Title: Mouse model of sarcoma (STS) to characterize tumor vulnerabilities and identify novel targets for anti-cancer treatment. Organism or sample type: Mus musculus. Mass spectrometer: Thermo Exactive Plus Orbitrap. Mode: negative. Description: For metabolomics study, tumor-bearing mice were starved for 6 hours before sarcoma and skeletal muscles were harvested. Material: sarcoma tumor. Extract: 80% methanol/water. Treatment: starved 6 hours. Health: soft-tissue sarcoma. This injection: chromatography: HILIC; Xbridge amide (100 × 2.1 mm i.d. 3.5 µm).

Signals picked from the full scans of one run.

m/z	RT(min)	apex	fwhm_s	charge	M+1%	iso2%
223.076	3.62	4.0e4	9	-	-	-
152.986	3.62	3.8e4	15	-	-	-
221.067	3.62	3.5e4	17	-	-	-
315.034	3.62	3.5e4	10	-	-	-
159.066	3.62	3.3e4	21	-	-	-
204.088	3.62	3.1e4	11	-	-	-
127.003	3.62	2.9e4	26	-	-	-
144.506	3.62	2.8e4	8	-	-	-
257.078	3.62	2.6e4	11	-	-	-
246.109	3.62	2.6e4	9	-	-	-
171.041	3.62	2.2e4	14	-	-	-
327.057	3.62	1.9e4	15	-	-	-
317.099	3.62	1.8e4	17	-	-	-
185.013	3.62	1.8e4	11	-	-	-
143.035	3.62	1.7e4	8	-	-	-
176.057	3.62	1.6e4	14	-	-	-
235.083	3.62	1.6e4	11	-	-	-
351.058	3.62	1.6e4	10	-	-	-
173.046	3.62	1.5e4	15	-	-	-
292.130	3.62	1.5e4	10	-	-	-
163.025	3.62	1.5e4	26	-	-	-
111.508	3.62	1.4e4	17	-	-	-
158.046	3.62	1.4e4	15	-	-	-
193.072	3.62	1.4e4	6	-	-	-
225.088	3.62	1.3e4	14	-	-	-
201.077	3.62	1.2e4	13	-	-	-
181.012	3.62	1.0e4	8	-	-	-
71.014	3.64	2.5e5	19	-	-	-
75.009	3.64	2.1e5	15	-	-	-
231.135	3.64	1.2e5	17	1	13	-
225.055	3.64	9.4e4	14	-	-	-
147.066	3.64	9.3e4	17	-	-	-
257.028	3.64	7.6e4	27	-	-	-
124.007	3.64	7.1e4	36	-	-	-
102.020	3.64	7.1e4	14	-	-	-
173.057	3.64	6.4e4	19	-	-	-
163.061	3.64	3.5e4	19	-	-	-
197.022	3.64	3.3e4	10	-	-	-
80.965	3.64	3.0e4	28	-	-	-
342.567	3.64	2.8e4	15	-	-	-
154.016	3.64	2.8e4	10	-	-	-
309.076	3.64	2.8e4	10	-	-	-
159.030	3.64	2.5e4	22	-	-	-
79.957	3.64	2.4e4	17	-	-	-
309.040	3.64	2.2e4	13	-	-	-
199.022	3.64	2.2e4	21	-	-	-
302.052	3.64	2.1e4	18	-	-	-
185.057	3.64	2.0e4	10	-	-	-
359.043	3.64	2.0e4	11	-	-	-
113.036	3.64	1.9e4	17	-	-	-
189.077	3.64	1.8e4	10	-	-	-
193.036	3.64	1.8e4	5	-	-	-
233.078	3.64	1.7e4	18	-	-	-
204.008	3.64	1.7e4	10	-	-	-
88.012	3.64	1.6e4	13	-	-	-
324.051	3.64	1.6e4	18	-	-	-
215.165	3.64	1.6e4	6	-	-	-
289.037	3.64	1.6e4	17	-	-	-
165.979	3.64	1.4e4	9	-	-	-
357.089	3.64	1.3e4	10	-	-	-
114.020	3.64	1.2e4	9	-	-	-
102.028	3.64	1.1e4	14	-	-	-
272.994	3.64	1.1e4	8	-	-	-
161.046	3.66	1.6e5	21	1	6	-
143.108	3.66	1.4e5	23	-	-	-
145.051	3.66	1.1e5	28	-	-	-
149.045	3.66	9.9e4	31	-	-	-
201.124	3.66	9.4e4	14	-	-	-
96.960	3.66	5.8e4	35	-	-	-
129.056	3.66	2.7e4	215	-	-	-
157.051	3.66	2.0e4	21	-	-	-
149.987	3.66	1.8e4	15	-	-	-
281.114	3.66	1.8e4	14	-	-	-
244.130	3.66	1.7e4	14	-	-	-
189.004	3.66	1.6e4	11	-	-	-
132.030	3.66	1.6e4	14	-	-	-
747.568	3.66	1.6e4	26	-	-	-
153.992	3.66	1.6e4	159	-	-	-
164.035	3.66	1.5e4	43	-	-	-
327.085	3.66	1.5e4	10	-	-	-
389.310	3.66	1.4e4	169	-	-	-
100.004	3.66	1.4e4	10	-	-	-
261.125	3.66	1.3e4	13	-	-	-
314.026	3.66	1.3e4	10	-	-	-
96.009	3.66	1.3e4	10	-	-	-
161.522	3.66	1.1e4	13	-	-	-
97.041	3.66	1.1e4	19	-	-	-
313.018	3.66	1.1e4	14	-	-	-
839.569	3.69	1.3e5	36	-	-	-
136.033	3.69	5.3e4	13	-	-	-
319.048	3.69	2.8e4	13	-	-	-
233.047	3.69	2.5e4	19	-	-	-
293.081	3.69	2.2e4	18	-	-	-
155.046	3.69	2.2e4	15	-	-	-
304.034	3.69	2.2e4	18	-	-	-
117.035	3.69	2.1e4	22	-	-	-
896.569	3.69	1.6e4	18	-	-	-
255.012	3.69	1.5e4	18	-	-	-
279.233	3.69	1.5e4	43	-	-	-
890.553	3.69	1.4e4	14	-	-	-
249.092	3.69	1.2e4	13	-	-	-
273.002	3.69	1.2e4	13	-	-	-
174.999	3.69	1.2e4	6	-	-	-
94.981	3.71	3.0e5	11	-	-	-
117.029	3.71	2.1e4	18	-	-	-
89.053	3.71	1.2e4	9	-	-	-
213.150	3.71	9.0e3	17	-	-	-
135.990	3.73	5.3e4	40	-	-	-
125.001	3.73	3.4e4	26	-	-	-
117.007	3.73	2.3e4	9	-	-	-
132.868	3.73	2.1e4	51	-	-	-
891.559	3.73	1.6e4	13	-	-	-
216.099	3.73	1.4e4	10	-	-	-
131.046	3.73	1.0e4	12	-	-	-
131.024	3.73	7.8e3	15	-	-	-
134.047	3.75	2.8e5	6	1	6	-
87.045	3.75	1.3e5	30	-	-	-
179.056	3.75	5.5e4	69	-	-	-
78.959	3.75	5.4e4	38	-	-	-
117.062	3.75	3.0e4	9	-	-	-
152.019	3.75	2.8e4	17	-	-	-
165.019	3.75	2.4e4	21	-	-	-
235.109	3.75	1.8e4	15	-	-	-
306.049	3.75	1.5e4	18	-	-	-
306.126	3.75	1.2e4	19	-	-	-
97.030	3.75	1.1e4	31	-	-	-
141.067	3.75	1.0e4	25	-	-	-
146.054	3.75	9.5e3	22	-	-	-
202.128	3.75	8.9e3	9	-	-	-
350.110	3.75	8.7e3	19	-	-	-
139.001	3.77	7.4e4	21	-	-	-
382.275	3.77	6.6e4	9	1	28	-
151.061	3.77	3.0e4	18	-	-	-
244.094	3.77	1.3e4	14	-	-	-
117.929	3.77	1.3e4	24	-	-	-
188.545	3.77	1.3e4	17	-	-	-
90.031	3.77	9.5e3	18	-	-	-
241.012	3.79	5.3e4	21	-	-	-
207.015	3.79	4.4e4	22	-	-	-
872.571	3.79	2.0e4	8	-	-	-
790.525	3.79	1.7e4	26	-	-	-
840.544	3.79	1.6e4	25	1	63	-
851.569	3.79	1.4e4	26	-	-	-
117.038	3.79	1.4e4	10	-	-	-
819.590	3.79	1.3e4	9	-	-	-
102.056	3.79	1.3e4	27	-	-	-
344.147	3.79	1.1e4	17	-	-	-
262.087	3.79	8.9e3	12	-	-	-
217.119	3.81	1.6e5	27	1	10	-
91.040	3.81	4.6e4	17	-	-	-
338.110	3.81	2.7e4	19	-	-	-
205.052	3.81	1.8e4	18	-	-	-
96.977	3.81	1.7e4	74	-	-	-
160.911	3.81	1.6e4	209	-	-	-
205.065	3.81	1.5e4	9	-	-	-
133.014	3.81	1.5e4	68	-	-	-
366.105	3.81	1.2e4	15	-	-	-
93.035	3.81	1.2e4	184	-	-	-
173.093	3.81	9.3e3	22	-	-	-
347.040	3.84	1.0e4	26	-	-	-
191.073	3.84	1.0e4	9	-	-	-
113.061	3.84	8.7e3	18	-	-	-
189.058	3.86	8.6e4	32	-	-	-
235.063	3.86	3.9e4	14	-	-	-
83.025	3.86	2.1e4	61	-	-	-
204.034	3.86	2.0e4	25	-	-	-
235.076	3.86	1.7e4	14	-	-	-
126.056	3.86	1.6e4	25	-	-	-
132.996	3.86	8.5e3	14	-	-	-
119.017	3.88	2.1e5	21	-	-	-
284.089	3.88	2.0e5	17	1	10	-
789.554	3.88	4.8e4	26	-	-	-
152.046	3.88	2.4e4	17	-	-	-
95.980	3.88	2.4e4	86	-	-	-
188.061	3.88	1.8e4	21	-	-	-
876.581	3.88	1.7e4	21	1	53	-
123.020	3.88	1.6e4	191	-	-	-
298.106	3.88	1.5e4	17	-	-	-
740.522	3.88	8.8e3	16	-	-	-
850.566	3.90	2.3e4	29	-	-	-
238.050	3.90	2.3e4	20	-	-	-
86.025	3.90	1.4e4	125	-	-	-
137.038	3.90	9.2e3	16	-	-	-
138.971	3.90	8.9e3	18	-	-	-
275.040	3.90	8.9e3	14	-	-	-
844.572	3.90	8.0e3	26	-	-	-
167.021	3.92	3.0e5	20	1	5	-
135.026	3.92	7.8e4	10	-	-	-
135.050	3.92	4.1e4	13	-	-	-
187.109	3.92	3.0e4	75	-	-	-
816.540	3.92	2.8e4	28	-	-	-
106.041	3.92	2.6e4	87	-	-	-
134.979	3.92	1.4e4	14	-	-	-
134.895	3.92	1.4e4	25	-	-	-
777.581	3.92	9.4e3	18	-	-	-
92.025	3.95	3.1e5	17	1	4	-
788.550	3.95	9.9e4	29	-	-	-
196.029	3.95	6.4e4	17	-	-	-
157.013	3.95	4.5e4	17	-	-	-
770.517	3.95	3.9e4	26	1	54	15
